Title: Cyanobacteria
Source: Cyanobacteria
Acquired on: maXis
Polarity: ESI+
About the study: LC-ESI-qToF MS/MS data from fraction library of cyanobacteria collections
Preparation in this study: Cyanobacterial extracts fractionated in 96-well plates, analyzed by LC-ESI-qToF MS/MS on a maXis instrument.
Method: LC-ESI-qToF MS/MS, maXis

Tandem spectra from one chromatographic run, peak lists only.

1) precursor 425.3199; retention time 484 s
[425.321,100.0]
[423.796,6.5]
[423.282,8.2]
[408.313,12.3]
[407.308,7.3]
[359.003,4.8]
[323.233,5.0]
[304.276,5.4]
[303.261,6.5]
[291.053,4.9]
[288.920,16.6]
[285.121,4.8]
[281.125,5.4]
[247.093,4.8]
[202.095,5.6]
[191.037,5.0]
[167.079,4.5]
[150.067,4.8]
[128.046,8.3]
[121.095,5.5]
[114.022,4.9]
[98.034,10.0]

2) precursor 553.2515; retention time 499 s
[553.255,100.0]
[550.241,3.8]
[533.125,3.6]
[520.826,3.8]
[511.290,3.8]
[501.651,4.2]
[482.854,3.7]
[446.167,4.3]
[438.820,3.6]
[419.182,3.6]
[400.105,3.7]
[356.699,4.3]
[310.378,4.3]
[286.298,3.6]
[285.107,3.8]
[277.181,3.4]
[259.169,4.1]
[235.128,13.5]
[226.953,4.5]
[189.991,3.7]
[175.144,3.6]
[133.087,4.6]

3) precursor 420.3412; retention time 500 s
[420.344,100.0]
[409.798,9.0]
[402.331,16.7]
[329.866,9.3]
[329.201,10.6]
[313.183,9.7]
[310.157,9.0]
[309.117,9.0]
[290.211,32.9]
[289.195,8.1]
[279.209,10.7]
[278.209,16.9]
[266.234,8.8]
[264.194,12.0]
[260.138,8.6]
[249.204,37.8]
[248.194,8.3]
[243.040,8.1]
[234.183,8.5]
[221.141,8.6]
[151.095,8.3]
[109.105,10.2]

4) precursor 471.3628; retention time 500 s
[471.364,100.0]
[469.543,5.1]
[468.545,6.5]
[430.154,6.8]
[429.696,6.3]
[420.998,5.0]
[413.084,6.7]
[373.277,5.4]
[370.954,7.6]
[359.150,5.1]
[353.144,5.7]
[349.038,5.0]
[348.113,6.5]
[346.800,5.4]
[339.291,5.4]
[338.060,6.1]
[325.176,5.4]
[317.229,5.0]
[316.966,5.3]
[215.180,5.3]
[210.866,6.1]

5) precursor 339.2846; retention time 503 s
[339.287,100.0]
[337.107,10.0]
[323.309,6.4]
[322.894,6.0]
[318.702,4.1]
[316.725,4.2]
[301.149,4.2]
[293.196,4.2]
[291.168,5.4]
[285.921,4.0]
[283.021,4.0]
[277.216,4.2]
[276.139,4.8]
[268.959,4.2]
[267.262,4.2]
[238.134,4.0]
[234.003,5.4]
[227.740,4.8]
[184.885,4.2]
[177.083,4.5]
[169.097,4.6]
[125.991,6.1]

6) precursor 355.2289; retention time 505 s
[337.278,8.6]
[336.780,28.8]
[336.281,100.0]
[317.200,10.0]
[314.293,7.9]
[314.237,7.7]
[313.292,6.6]
[312.725,9.6]
[299.224,7.1]
[286.969,6.8]
[283.218,8.2]
[281.216,8.8]
[261.138,8.0]
[259.067,7.0]
[229.175,7.5]
[220.936,7.5]
[200.071,8.6]
[193.162,7.9]
[178.130,8.6]
[132.086,8.2]
[130.999,7.3]
[123.117,7.3]

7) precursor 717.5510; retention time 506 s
[717.556,26.9]
[671.554,15.7]
[531.344,12.3]
[493.138,10.5]
[404.305,12.0]
[404.273,10.8]
[402.256,26.4]
[401.259,100.0]
[380.782,11.0]
[375.263,14.2]
[373.264,18.3]
[356.258,19.1]
[355.252,34.2]
[353.680,11.6]
[340.678,10.8]
[315.144,11.0]
[314.205,10.5]
[299.221,11.0]
[238.989,10.3]
[214.069,11.6]
[193.087,11.8]
[172.063,10.3]

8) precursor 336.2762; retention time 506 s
[336.279,100.0]
[334.313,1.8]
[324.764,1.9]
[318.313,1.8]
[318.048,2.1]
[317.299,2.4]
[305.232,1.9]
[299.842,1.9]
[299.224,3.5]
[276.156,1.7]
[247.256,1.6]
[228.149,2.0]
[227.953,1.9]
[224.153,1.9]
[205.145,2.2]
[199.895,2.0]
[187.135,1.8]
[187.045,1.8]
[178.165,1.7]
[178.146,1.7]
[167.908,1.9]
[131.002,3.1]

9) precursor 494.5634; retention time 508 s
[494.567,100.0]
[492.547,7.3]
[445.000,4.4]
[430.476,5.5]
[424.879,5.4]
[402.267,4.3]
[399.211,5.2]
[369.227,4.2]
[336.777,11.4]
[336.281,11.3]
[312.011,6.1]
[299.223,5.3]
[288.921,5.6]
[281.226,4.9]
[270.318,7.7]
[243.288,5.1]
[242.286,4.5]
[226.954,6.1]
[206.156,4.7]
[191.151,5.4]
[188.141,4.4]
[178.048,5.8]

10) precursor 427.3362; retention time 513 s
[427.337,100.0]
[425.375,4.1]
[425.285,3.8]
[420.924,4.0]
[407.356,3.8]
[386.809,4.1]
[358.916,5.5]
[317.172,4.0]
[302.155,3.8]
[288.928,15.5]
[268.300,3.9]
[266.995,3.9]
[233.124,4.2]
[226.950,12.7]
[211.077,3.9]
[199.143,4.9]
[191.106,4.7]
[189.035,5.1]
[137.096,4.1]
[137.026,4.9]
[135.081,4.3]
[109.066,5.2]

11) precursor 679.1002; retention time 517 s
[679.101,11.0]
[676.445,10.7]
[591.313,7.7]
[551.339,7.0]
[550.274,7.3]
[547.360,6.4]
[541.796,6.5]
[473.675,6.4]
[383.256,6.9]
[367.317,8.1]
[366.304,22.4]
[365.301,100.0]
[365.161,8.0]
[351.180,6.5]
[341.207,6.7]
[340.294,14.7]
[339.286,30.5]
[337.309,7.0]
[333.214,6.5]
[282.927,6.4]
[270.277,7.8]
[249.169,8.6]

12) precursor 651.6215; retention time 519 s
[648.441,2.0]
[609.517,2.3]
[606.305,2.1]
[481.316,2.1]
[340.285,3.7]
[339.286,18.4]
[338.313,18.4]
[337.308,100.0]
[334.913,2.1]
[192.007,2.2]
